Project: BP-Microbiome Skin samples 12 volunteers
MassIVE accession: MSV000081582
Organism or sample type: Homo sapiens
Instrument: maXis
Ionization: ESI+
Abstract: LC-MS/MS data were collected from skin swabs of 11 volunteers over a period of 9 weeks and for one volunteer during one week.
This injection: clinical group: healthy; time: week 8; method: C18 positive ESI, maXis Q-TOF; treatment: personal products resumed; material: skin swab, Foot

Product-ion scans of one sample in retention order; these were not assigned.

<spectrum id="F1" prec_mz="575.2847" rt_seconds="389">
<masses>133.0897 149.0567 169.8613 173.1337 195.0611 209.1559 223.1004 279.1651 283.1508 355.2135 369.2215 371.1592 451.3204 463.0604 479.4327 495.2529 561.3232 575.2856</masses>
<heights>26 31 28 26 23 25 27 24 23 25 28 25 28 25 27 27 24 100</heights>
</spectrum>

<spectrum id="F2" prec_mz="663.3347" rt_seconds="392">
<masses>129.0296 167.1181 177.0899 299.1218 314.2719 335.1900 361.2682 373.2378 381.2534 428.1482 434.9083 470.0978 483.3785 490.2438 547.3934 606.4343 625.5178 663.3354</masses>
<heights>27 31 33 29 28 39 30 29 28 30 31 30 28 28 28 29 27 100</heights>
</spectrum>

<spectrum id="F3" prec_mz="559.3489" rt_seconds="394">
<masses>93.0673 127.1110 203.1759 227.1328 254.1995 317.2251 328.2458 332.2268 348.1683 377.2235 415.2305 439.2557 498.1235 509.8248 515.3142 539.4153 540.4115 557.8334</masses>
<heights>85 91 89 95 77 89 82 89 95 77 94 80 94 100 100 88 83 80</heights>
</spectrum>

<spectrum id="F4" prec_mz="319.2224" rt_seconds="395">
<masses>91.0522 93.0703 99.0828 123.0775 130.9950 140.1459 153.1276 171.1384 191.1357 215.1815 220.1675 253.2023 272.2030 283.2432 300.1648 303.2448 305.1622 313.3003</masses>
<heights>76 100 95 73 67 86 86 74 58 67 56 80 77 85 88 61 65 67</heights>
</spectrum>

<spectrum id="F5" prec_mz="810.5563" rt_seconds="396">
<masses>127.1399 155.1094 174.0923 175.1063 183.1382 186.1691 273.1879 290.2157 291.2336 300.1820 301.1817 312.2526 335.2377 365.1292 561.2854 627.3594 798.3335 810.5549</masses>
<heights>28 30 28 38 41 31 28 31 42 29 30 30 34 34 37 30 31 100</heights>
</spectrum>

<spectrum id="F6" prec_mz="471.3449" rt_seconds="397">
<masses>135.1017 141.0959 173.1312 191.1494 201.1654 209.1788 216.1887 225.1568 233.1493 233.1995 261.1111 341.2040 352.0182 379.3292 407.3187 452.3597 464.3152 471.3407</masses>
<heights>36 29 28 28 58 33 28 33 30 32 28 32 32 31 44 51 29 100</heights>
</spectrum>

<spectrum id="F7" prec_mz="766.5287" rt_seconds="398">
<masses>113.0569 131.0700 178.1127 247.2046 330.1250 337.1548 342.2036 348.1796 369.2354 379.1411 400.2403 464.3187 531.2268 633.3235 717.9156 736.7333 764.5477 766.5256</masses>
<heights>31 34 36 45 33 37 32 45 39 33 39 31 33 33 49 32 36 100</heights>
</spectrum>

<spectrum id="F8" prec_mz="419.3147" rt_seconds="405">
<masses>90.0628 117.0873 133.0840 175.0905 177.1137 219.1187 221.1349 261.2043 315.2385 318.1930 318.6915 318.7425 379.0638 395.1817 410.8050 411.2975 412.2888 413.2740</masses>
<heights>39 64 68 42 58 64 63 48 47 93 62 42 49 54 93 87 42 100</heights>
</spectrum>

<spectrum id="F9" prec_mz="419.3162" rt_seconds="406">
<masses>99.1164 124.0853 133.0844 155.1019 177.1112 186.1202 221.1376 232.1335 244.1490 265.1581 276.1530 298.6752 318.1943 318.6940 326.7109 329.1772 395.1795 417.1793</masses>
<heights>50 49 100 61 54 56 77 54 53 80 46 49 51 46 70 81 64 46</heights>
</spectrum>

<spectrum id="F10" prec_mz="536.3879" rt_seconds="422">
<masses>89.0582 117.0881 123.1084 124.0853 133.0851 141.1797 177.1060 276.1564 287.1691 353.2951 386.7857 425.2126 428.2638 464.3832 503.3418 527.8840 530.3546 536.3908</masses>
<heights>99 62 48 48 92 55 61 51 56 46 46 48 49 45 49 100 61 75</heights>
</spectrum>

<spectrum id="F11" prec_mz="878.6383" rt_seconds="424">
<masses>89.0595 117.0961 127.1453 133.0854 161.1183 176.1019 177.1116 183.2090 205.1642 223.1418 227.2330 295.2368 315.2912 317.2993 399.2583 657.4318 861.6057 878.6370</masses>
<heights>11 6 6 6 6 5 11 7 5 6 6 5 5 5 5 7 8 100</heights>
</spectrum>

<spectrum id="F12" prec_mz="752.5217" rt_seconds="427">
<masses>167.0103 173.0918 184.2104 207.1824 275.2255 326.2967 329.2047 383.1386 394.0562 557.2188 643.8075 748.5710 749.4193 749.4910 749.5764 750.4318 750.5707 752.5206</masses>
<heights>5 5 5 4 5 5 5 5 5 5 5 5 5 5 9 4 5 100</heights>
</spectrum>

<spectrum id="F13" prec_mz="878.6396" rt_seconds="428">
<masses>111.0829 151.0950 183.2215 189.0416 189.1127 274.9452 311.2170 353.1717 427.3056 431.2102 437.2582 515.2526 557.2703 574.3785 711.4374 729.3811 795.4769 878.6476</masses>
<heights>39 29 31 31 37 32 31 36 31 29 36 32 35 31 29 37 32 100</heights>
</spectrum>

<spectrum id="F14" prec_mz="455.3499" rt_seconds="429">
<masses>137.1333 161.1273 176.1547 187.1086 189.1686 201.9734 203.1799 207.1712 245.2217 247.1679 248.1734 283.2074 317.2022 320.2524 325.2165 437.3431 439.3264 455.3467</masses>
<heights>43 48 44 48 40 44 85 67 42 83 43 52 100 54 43 84 45 52</heights>
</spectrum>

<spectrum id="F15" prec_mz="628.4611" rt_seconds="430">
<masses>119.0868 123.0796 125.1348 127.1442 171.1122 192.1014 210.1544 227.2376 261.1034 281.2236 299.1046 337.1838 359.2231 399.3594 469.3308 611.4259 612.4234 628.4609</masses>
<heights>31 22 25 24 22 27 21 23 21 27 20 20 22 20 26 25 23 100</heights>
</spectrum>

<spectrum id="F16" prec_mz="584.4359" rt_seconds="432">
<masses>103.0396 128.0335 133.0874 175.1088 235.1180 255.2052 268.1640 385.1935 385.2581 501.3817 502.3792 548.3939 555.4179 565.3662 567.4139 568.4167 569.3918 584.4345</masses>
<heights>27 16 14 16 14 13 14 16 14 58 21 15 21 16 32 15 13 100</heights>
</spectrum>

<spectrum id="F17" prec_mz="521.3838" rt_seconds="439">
<masses>87.0425 89.0592 117.0947 133.0880 177.1123 239.1430 243.1531 265.1602 306.2606 308.2224 414.7629 415.2689 417.7374 512.8714 513.3731 513.8707 515.3568 521.3826</masses>
<heights>39 56 37 49 55 41 47 48 36 34 80 37 58 100 89 41 46 75</heights>
</spectrum>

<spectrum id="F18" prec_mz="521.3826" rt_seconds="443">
<masses>89.0579 107.0903 133.0851 152.1132 167.1002 175.0930 177.1131 208.1335 221.1360 267.2111 268.8383 271.0659 349.7704 417.8128 512.8633 513.8745 514.8779 515.3409</masses>
<heights>38 59 100 43 33 42 55 36 35 51 38 46 48 46 43 38 36 37</heights>
</spectrum>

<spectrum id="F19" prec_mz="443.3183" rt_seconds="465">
<masses>89.0604 95.0832 103.0739 121.1006 133.0844 175.0931 180.1001 188.1014 210.1143 293.7246 307.1781 318.2071 329.1821 329.3092 330.1828 432.3214 434.8007 437.2387</masses>
<heights>75 33 33 48 46 42 34 100 33 37 40 40 70 36 44 36 64 48</heights>
</spectrum>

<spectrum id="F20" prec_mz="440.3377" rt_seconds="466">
<masses>83.0863 89.0571 97.1030 111.1165 115.0740 115.1102 133.0864 177.1157 217.1105 318.1951 321.2495 327.2059 329.1876 391.2043 410.3213 427.1454 432.3262 438.2982</masses>
<heights>52 62 51 45 54 51 70 47 47 89 49 44 100 44 45 61 81 47</heights>
</spectrum>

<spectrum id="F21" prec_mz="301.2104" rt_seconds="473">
<masses>95.0833 109.0973 122.1113 134.1031 147.1175 184.8856 211.8671 232.0549 240.2387 258.2665 259.2614 276.2605 277.2576 298.3250 299.0431 299.2666 299.3491 301.2103</masses>
<heights>9 12 12 11 19 9 10 11 11 13 15 13 11 9 10 12 13 100</heights>
</spectrum>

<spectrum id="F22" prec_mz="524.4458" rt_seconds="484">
<masses>83.0490 89.0601 97.1002 113.1288 118.0962 125.0971 133.0810 205.1502 284.1753 306.2501 328.2063 332.1799 479.3942 507.4238 508.4246 509.3897 509.4256 524.4401</masses>
<heights>54 87 50 53 46 53 100 61 45 47 50 49 47 98 45 67 47 94</heights>
</spectrum>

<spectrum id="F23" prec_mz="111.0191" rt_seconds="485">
<masses>88.0051 91.0086 97.0111 97.0277 98.0053 100.0136 100.0290 106.0131 107.0143 111.0201</masses>
<heights>81 84 88 100 18 75 73 74 20 67</heights>
</spectrum>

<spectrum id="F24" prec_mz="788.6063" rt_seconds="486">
<masses>113.1331 117.0895 133.0842 134.0905 145.0981 175.1353 184.9938 185.1858 221.1354 266.1757 352.1191 413.3351 417.1835 435.3235 552.4288 771.5805 786.9832 788.6074</masses>
<heights>11 13 18 11 12 13 15 13 12 11 13 11 12 12 11 15 15 100</heights>
</spectrum>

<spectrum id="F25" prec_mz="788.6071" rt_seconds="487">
<masses>111.0788 127.1466 141.1621 177.1090 179.1277 207.1339 225.2524 271.0988 283.2712 345.1889 429.1652 529.3227 563.4021 586.9724 721.9805 782.0331 786.8716 788.6122</masses>
<heights>29 30 23 24 24 24 24 28 28 25 27 27 27 30 30 27 36 100</heights>
</spectrum>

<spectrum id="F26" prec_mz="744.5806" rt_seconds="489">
<masses>97.1021 158.9606 173.1572 175.0405 175.1010 183.0978 199.1498 233.1645 251.1345 328.2387 339.8688 369.2355 370.0764 552.4753 681.4413 727.4443 742.5265 744.5746</masses>
<heights>28 36 28 32 35 41 28 32 30 34 30 30 30 27 29 39 33 100</heights>
</spectrum>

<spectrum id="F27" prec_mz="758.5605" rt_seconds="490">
<masses>133.0817 169.0849 199.2059 301.2092 380.2762 391.2279 422.9691 424.2292 426.3323 433.2230 455.3625 462.3461 489.3379 499.3846 613.3950 621.8445 661.4705 758.5625</masses>
<heights>31 29 27 26 28 25 28 26 29 34 27 27 27 33 24 33 24 100</heights>
</spectrum>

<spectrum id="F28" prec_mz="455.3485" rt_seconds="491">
<masses>121.0962 133.1034 136.1202 137.1335 152.1525 169.1029 187.1406 191.1961 209.1328 217.1573 245.1938 263.1646 299.2457 305.2072 327.0886 369.1284 453.3127 455.3431</masses>
<heights>38 36 36 100 47 37 46 38 47 39 37 39 39 61 50 38 44 94</heights>
</spectrum>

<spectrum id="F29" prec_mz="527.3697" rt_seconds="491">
<masses>151.1146 159.1160 175.1457 192.1814 195.1360 241.1051 245.1377 269.2232 284.9297 285.2855 319.2466 320.7686 324.9550 361.2949 455.3496 467.3562 470.3739 525.4055</masses>
<heights>75 48 79 94 52 55 50 48 53 56 50 63 51 55 49 100 60 48</heights>
</spectrum>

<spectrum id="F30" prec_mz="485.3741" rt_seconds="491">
<masses>143.1054 147.1189 163.1154 168.0988 195.0971 221.1922 275.2452 291.1341 347.1824 393.2593 404.3151 413.2661 450.3619 452.3512 467.2962 467.3392 483.3681 485.3759</masses>
<heights>35 24 34 27 30 23 34 33 26 26 23 24 22 25 27 30 34 100</heights>
</spectrum>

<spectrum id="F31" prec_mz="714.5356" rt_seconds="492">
<masses>123.1216 161.0932 212.2434 213.1335 238.9831 250.9959 284.8258 299.2493 349.2934 350.1038 353.2651 439.2517 455.3413 461.2952 552.7604 617.4459 711.5966 714.5450</masses>
<heights>29 27 28 30 29 27 29 29 36 29 29 36 27 27 28 48 39 100</heights>
</spectrum>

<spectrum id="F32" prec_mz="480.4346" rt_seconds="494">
<masses>99.1185 107.0883 132.0780 133.0783 146.9286 149.0956 151.0927 191.1220 198.9731 223.1290 240.2263 262.1177 280.2677 329.2445 382.3415 413.7110 463.4033 480.4372</masses>
<heights>53 48 58 63 65 56 56 47 49 100 53 59 51 53 49 55 99 55</heights>
</spectrum>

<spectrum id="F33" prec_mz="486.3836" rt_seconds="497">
<masses>90.9763 117.0893 123.0863 139.0724 140.0681 141.0887 149.0590 157.1212 216.9196 236.1243 291.2154 293.1898 327.2309 371.2435 452.3172 467.3391 468.3668 486.3854</masses>
<heights>44 25 27 26 20 34 22 25 24 25 21 22 40 39 23 33 23 100</heights>
</spectrum>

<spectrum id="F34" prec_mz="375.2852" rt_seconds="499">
<masses>95.0863 98.9622 144.0298 151.0970 151.1270 167.1004 167.1390 179.0852 220.8467 231.2079 309.8267 312.8503 351.8508 357.2861 358.2938 361.3369 373.2270 375.2835</masses>
<heights>43 43 40 43 46 35 29 36 25 42 29 33 25 30 27 38 32 100</heights>
</spectrum>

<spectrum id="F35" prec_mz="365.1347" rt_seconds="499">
<masses>82.9441 89.0564 90.9745 98.9834 111.0789 149.0253 151.0952 194.1239 296.8814 299.2737 334.3177 336.3381 347.2607 349.2974 363.1833 363.2932 365.1388</masses>
<heights>30 35 32 57 43 53 35 47 32 38 19 44 31 35 31 21 100</heights>
</spectrum>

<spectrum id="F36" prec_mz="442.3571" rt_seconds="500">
<masses>97.0669 116.0571 185.1291 207.9961 211.1474 238.0745 238.9025 246.1476 276.8739 351.7054 395.3323 395.4785 400.2090 405.3611 422.7201 423.3712 426.3656 440.3487</masses>
<heights>71 63 86 64 92 86 86 75 75 74 66 66 66 73 89 100 79 70</heights>
</spectrum>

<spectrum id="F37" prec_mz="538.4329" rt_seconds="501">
<masses>89.0602 133.0847 155.1021 162.0814 181.0807 194.1156 211.0001 211.2428 252.8736 276.8243 311.1722 330.2335 472.1526 493.3970 521.2088 521.3747 525.5201 538.4271</masses>
<heights>40 47 37 40 39 42 44 46 47 41 38 50 54 42 41 42 58 100</heights>
</spectrum>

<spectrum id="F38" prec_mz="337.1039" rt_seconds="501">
<masses>107.0843 162.9075 239.9277 286.0654 293.2379 319.2755 335.2999 337.1042</masses>
<heights>35 44 18 20 38 27 32 100</heights>
</spectrum>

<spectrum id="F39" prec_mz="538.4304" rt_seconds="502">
<masses>85.0649 97.1140 101.0536 103.0741 133.0873 177.1326 199.0911 203.1451 225.1184 311.2525 347.3126 349.9740 391.3188 502.8518 519.3724 521.4472 535.3500 538.4298</masses>
<heights>43 28 32 43 100 31 30 45 33 28 29 37 29 42 31 34 41 70</heights>
</spectrum>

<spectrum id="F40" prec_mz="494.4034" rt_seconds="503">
<masses>89.0601 90.9745 125.0994 140.0706 169.1185 192.9429 195.0984 235.2059 239.1472 255.1388 256.2705 256.9615 260.1581 344.3194 450.3883 491.3656 492.4389 494.4029</masses>
<heights>40 45 39 31 38 32 37 39 38 32 32 37 36 40 68 37 46 100</heights>
</spectrum>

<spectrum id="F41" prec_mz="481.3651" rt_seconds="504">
<masses>98.9820 151.0732 158.9908 184.8938 187.0816 205.0905 215.0825 220.9323 225.1510 240.2418 259.1266 269.8664 368.8003 396.3169 420.3322 463.3890 479.3536 481.3636</masses>
<heights>49 48 50 57 60 54 56 53 47 45 45 47 47 64 47 56 45 100</heights>
</spectrum>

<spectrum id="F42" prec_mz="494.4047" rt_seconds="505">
<masses>89.0583 91.0523 101.1016 107.0555 118.0552 151.0946 151.8512 182.9016 183.2055 195.1195 239.1332 239.1411 243.1191 245.2189 255.9365 428.6961 449.3968 494.4000</masses>
<heights>52 59 44 37 37 52 40 62 38 73 60 48 54 47 44 44 100 59</heights>
</spectrum>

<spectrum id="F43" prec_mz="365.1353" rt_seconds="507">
<masses>121.1032 180.0953 184.8942 187.1474 198.8587 244.1094 310.1948 320.2928 320.3248 320.8623 331.2902 347.3104 349.2981 363.3280 365.1327</masses>
<heights>24 32 34 38 26 33 17 18 30 21 24 15 18 26 100</heights>
</spectrum>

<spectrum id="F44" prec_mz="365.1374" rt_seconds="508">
<masses>106.0706 152.1824 228.1053 244.1808 251.0501 251.0879 252.8835 265.1913 281.1713 296.0946 329.3029 334.3182 363.1764 363.2787 363.4075 365.1399</masses>
<heights>42 13 18 30 20 25 30 34 35 27 41 33 27 41 45 100</heights>
</spectrum>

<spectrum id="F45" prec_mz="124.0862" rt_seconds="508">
<masses>84.1891 103.3004 124.0852</masses>
<heights>4 28 100</heights>
</spectrum>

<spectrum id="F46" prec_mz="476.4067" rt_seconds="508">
<masses>123.0801 126.1402 133.1044 135.1182 167.1110 187.1446 209.1650 233.1955 255.0917 255.1743 267.2054 301.2825 311.2951 329.2386 423.3656 424.3516 439.3571 473.3030</masses>
<heights>46 39 100 41 39 39 54 43 53 45 39 38 38 39 59 44 45 40</heights>
</spectrum>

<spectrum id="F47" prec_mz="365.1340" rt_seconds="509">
<masses>81.0682 88.0182 111.0851 117.0938 131.0838 137.1358 158.9607 163.0724 164.9053 190.1257 215.0796 237.0908 252.8735 311.1226 320.8579 321.3210 363.2135 365.1301</masses>
<heights>17 15 21 18 20 24 19 23 23 19 22 15 27 16 17 23 17 100</heights>
</spectrum>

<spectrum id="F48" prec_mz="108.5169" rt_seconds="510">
<masses>98.0132 99.5127 108.5187</masses>
<heights>46 50 100</heights>
</spectrum>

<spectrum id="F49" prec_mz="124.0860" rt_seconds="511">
<masses>123.0939 124.0410 124.0860</masses>
<heights>23 20 100</heights>
</spectrum>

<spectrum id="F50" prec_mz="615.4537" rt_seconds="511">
<masses>89.0620 95.0813 109.0952 145.1197 162.1344 181.1202 189.1702 210.1115 215.1641 287.1085 300.0719 310.1975 311.2348 329.2409 361.1981 361.7260 473.3020 615.4561</masses>
<heights>46 42 44 42 50 44 50 47 47 53 52 47 42 100 60 43 44 43</heights>
</spectrum>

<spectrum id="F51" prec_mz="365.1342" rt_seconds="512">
<masses>151.0960 157.0865 158.9658 184.8938 232.9583 237.1215 252.8767 253.8798 257.2931 285.0642 319.2753 338.8949 346.9272 347.2815 349.2453 363.2477 365.1341</masses>
<heights>52 29 38 26 15 21 23 15 11 5 15 19 20 26 20 8 100</heights>
</spectrum>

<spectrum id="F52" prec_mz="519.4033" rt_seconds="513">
<masses>115.1137 117.0895 173.1527 175.1301 214.1273 214.1499 225.0408 226.9547 229.7652 231.1944 243.1501 243.1744 292.2549 310.8352 315.2917 480.3780 481.3763 511.9823</masses>
<heights>100 53 56 93 51 68 49 42 45 42 53 47 44 42 45 43 52 51</heights>
</spectrum>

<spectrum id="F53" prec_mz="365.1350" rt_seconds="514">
<masses>95.0852 99.1125 133.1127 140.0706 141.8597 177.9775 181.1609 182.8989 184.8830 223.0946 233.1464 243.1004 280.8041 334.8412 344.8161 349.2898 361.8660 365.1333</masses>
<heights>34 43 54 60 34 39 45 34 40 41 49 37 35 34 37 50 49 100</heights>
</spectrum>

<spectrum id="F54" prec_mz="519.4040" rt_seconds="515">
<masses>107.0863 109.1056 112.0742 115.0730 115.1099 116.1106 117.0880 133.0852 165.0917 185.1344 245.1660 249.1444 269.7096 272.1987 301.2090 313.2740 347.1605 371.2630</masses>
<heights>72 71 98 78 79 77 79 73 82 88 71 100 70 77 77 84 76 73</heights>
</spectrum>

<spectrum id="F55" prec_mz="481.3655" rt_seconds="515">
<masses>155.1763 175.1511 189.1620 193.1556 205.1133 209.1154 235.1998 252.0712 267.8910 295.9059 368.3004 420.9520 447.3762 463.3600 466.3732 478.3670 479.3538 481.3617</masses>
<heights>37 32 33 29 29 37 43 30 49 36 42 29 31 36 37 32 60 100</heights>
</spectrum>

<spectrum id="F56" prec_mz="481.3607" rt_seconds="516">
<masses>95.0853 108.9832 127.1467 135.1157 160.1208 193.1557 209.1779 211.2398 223.0561 227.1991 261.9247 278.1688 301.1888 306.1635 342.7742 450.3077 479.3472 481.3661</masses>
<heights>33 27 30 41 27 38 34 27 40 30 28 28 37 29 29 32 33 100</heights>
</spectrum>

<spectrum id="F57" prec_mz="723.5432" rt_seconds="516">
<masses>117.0905 127.1064 132.0712 133.0875 177.0135 233.0767 237.0603 280.2096 298.1089 358.2750 438.2944 445.3268 459.3081 589.9241 715.5249 716.4897 720.5108 721.5046</masses>
<heights>74 80 86 77 77 89 74 88 86 88 80 100 84 80 74 84 89 91</heights>
</spectrum>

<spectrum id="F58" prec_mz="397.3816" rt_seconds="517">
<masses>101.0576 135.1178 147.1143 178.9655 184.8830 203.1762 207.1655 207.2342 238.9772 243.2090 261.0825 322.2519 323.8204 332.8545 344.6982 359.1447 359.2012 397.3822</masses>
<heights>50 62 53 47 47 52 52 55 44 52 47 60 56 47 47 46 54 100</heights>
</spectrum>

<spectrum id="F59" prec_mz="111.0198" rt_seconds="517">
<masses>88.0006 97.0062 105.0695 106.0162 107.0102 109.0205 111.0223</masses>
<heights>58 100 18 35 98 94 62</heights>
</spectrum>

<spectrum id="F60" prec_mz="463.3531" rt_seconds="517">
<masses>82.9893 95.0794 135.1133 159.1136 164.0614 205.1275 226.9552 237.1704 239.1431 346.8050 407.3672 416.7127 425.6843 428.3661 438.3692 447.2921 461.3404 463.3545</masses>
<heights>21 20 19 20 18 20 23 22 22 17 18 22 19 19 19 18 19 100</heights>
</spectrum>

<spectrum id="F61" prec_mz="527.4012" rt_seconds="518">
<masses>85.1015 134.0847 141.1810 180.0975 221.1392 225.1212 232.1246 305.2353 324.8012 355.8820 363.3158 384.7437 413.2705 462.2994 487.8486 489.4306 519.3843 521.8804</masses>
<heights>51 39 49 42 41 51 39 35 34 44 46 41 61 49 44 35 100 45</heights>
</spectrum>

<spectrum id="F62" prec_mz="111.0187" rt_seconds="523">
<masses>88.0032 101.0076</masses>
<heights>42 100</heights>
</spectrum>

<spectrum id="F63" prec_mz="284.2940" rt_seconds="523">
<masses>111.1186 133.1035 198.0907 214.9843 216.9230 236.8887 238.0038 254.1109 259.8951 267.2275 284.2908</masses>
<heights>32 29 22 34 38 19 17 17 28 15 100</heights>
</spectrum>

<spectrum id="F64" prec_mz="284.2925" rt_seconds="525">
<masses>88.9776 97.1002 102.8501 122.0718 174.8645 216.9174 219.2218 222.8660 230.8573 237.0082 237.2225 247.8972 248.7368 267.8911 269.0278 279.9388</masses>
<heights>46 57 39 43 26 31 43 36 42 53 53 38 100 58 6 35</heights>
</spectrum>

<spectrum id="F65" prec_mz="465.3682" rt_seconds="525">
<masses>162.9075 163.1486 177.1280 219.0305 226.1455 251.2009 273.9410 294.8810 328.0049 336.8012 352.8023 357.2221 357.2559 403.3249 421.3356 432.3466 463.3554 465.3688</masses>
<heights>12 15 12 13 12 11 11 17 12 11 14 10 16 11 11 11 31 100</heights>
</spectrum>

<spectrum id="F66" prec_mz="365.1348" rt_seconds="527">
<masses>90.9746 97.1003 141.9996 158.9608 184.8891 233.7753 261.1789 320.2993 332.1331 362.4450 363.3198 365.1337</masses>
<heights>46 41 34 47 36 27 45 42 27 31 44 100</heights>
</spectrum>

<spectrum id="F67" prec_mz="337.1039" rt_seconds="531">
<masses>80.9484 92.0338 151.0977 184.8966 190.8996 218.8659 222.9789 225.1124 231.8916 298.0335 319.2435 319.2829 320.1464 335.1798 337.1075</masses>
<heights>14 22 25 24 10 14 22 19 18 31 14 24 23 22 100</heights>
</spectrum>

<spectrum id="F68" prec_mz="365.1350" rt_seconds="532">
<masses>99.0631 158.9658 171.1412 184.8858 185.0129 216.9262 220.8822 243.1008 244.8457 252.8484 252.8737 279.2275 299.8311 309.1728 319.2897 347.2755 363.1759 365.1338</masses>
<heights>5 30 48 34 44 27 15 57 11 33 50 21 30 33 36 29 37 100</heights>
</spectrum>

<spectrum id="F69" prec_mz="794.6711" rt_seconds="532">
<masses>89.0620 117.0896 182.1765 215.1439 217.2016 247.9161 255.2338 283.2628 284.2634 308.8722 326.0638 436.8391 460.3228 525.1329 527.3036 574.7176 630.5059 794.6693</masses>
<heights>21 17 21 20 21 18 78 100 52 19 18 22 18 20 18 18 20 97</heights>
</spectrum>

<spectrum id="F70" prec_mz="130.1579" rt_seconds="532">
<masses>106.0132 111.0184 125.1662 130.1567</masses>
<heights>31 22 2 100</heights>
</spectrum>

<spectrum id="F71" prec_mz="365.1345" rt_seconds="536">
<masses>115.0762 116.9713 126.9764 151.0977 158.9633 185.0074 206.8824 226.9447 227.9639 245.1630 252.8777 296.8662 309.1448 319.2790 323.1519 347.3126 348.2728 365.1387</masses>
<heights>37 34 21 29 33 20 26 26 31 37 30 39 26 25 36 23 23 100</heights>
</spectrum>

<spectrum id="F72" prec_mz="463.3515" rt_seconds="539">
<masses>90.9759 119.0835 121.0942 123.1174 127.1131 128.1507 139.0538 158.9596 175.1459 195.1696 239.1505 250.8577 275.1631 290.2499 350.8634 419.3468 461.3454 463.3527</masses>
<heights>29 16 18 16 19 17 16 15 15 17 18 16 16 15 18 17 23 100</heights>
</spectrum>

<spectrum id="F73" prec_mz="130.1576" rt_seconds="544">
<masses>98.9583 99.9337 100.0132 111.0192 115.9608 130.1586</masses>
<heights>8 8 27 25 17 100</heights>
</spectrum>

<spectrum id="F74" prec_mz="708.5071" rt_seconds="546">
<masses>115.0721 137.1011 165.0562 327.0754 382.8049 383.1448 440.2181 472.3474 495.2629 551.3370 552.3242 607.3918 608.3967 663.4606 664.4590 697.8034 706.4863 708.5063</masses>
<heights>37 38 44 76 34 71 53 36 47 45 53 75 36 38 42 43 36 100</heights>
</spectrum>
